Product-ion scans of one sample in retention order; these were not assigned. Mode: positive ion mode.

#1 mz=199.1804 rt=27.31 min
69.071:13 74.097:100 100.076:29 111.117:9 175.986:5 199.181:27

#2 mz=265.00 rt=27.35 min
223.977:33 241.988:100 256.004:20 265.004:73

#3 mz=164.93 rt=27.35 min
62.983:15 119.020:37 142.035:73 164.931:100

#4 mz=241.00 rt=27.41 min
59.985:2 70.101:3 78.954:3 96.013:3 183.948:3 213.993:24 223.977:13 232.003:14 241.004:100

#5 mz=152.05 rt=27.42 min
58.066:27 59.074:36 149.972:2 152.048:100

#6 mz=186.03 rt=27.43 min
78.903:4 83.086:11 88.022:100 128.954:5 139.020:4 142.069:6 154.822:5 163.019:92 181.029:61

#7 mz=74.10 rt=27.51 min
50.525:1 74.097:100

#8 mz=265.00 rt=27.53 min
223.977:37 241.988:100 256.003:27 265.004:77

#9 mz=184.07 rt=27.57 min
60.082:7 70.066:3 86.097:48 125.000:18 184.074:100

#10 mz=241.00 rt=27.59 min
213.993:25 223.978:11 232.004:20 241.004:100

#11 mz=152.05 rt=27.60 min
58.066:25 59.074:30 67.879:1 68.074:2 88.106:2 152.048:100

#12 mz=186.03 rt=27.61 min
69.951:4 83.086:16 88.022:100 92.898:4 130.938:5 163.019:72 164.021:6 181.029:62

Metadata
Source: Geodermatophilaceae_bacterium
Instrument: Q Exactive
Preparation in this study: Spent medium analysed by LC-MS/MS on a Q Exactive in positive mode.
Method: Q Exactive, positive mode, LC-MS/MS
Material: spent medium
Treatment: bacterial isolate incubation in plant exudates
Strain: URHA0031
Data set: Avena isolates exudates uptake
Repository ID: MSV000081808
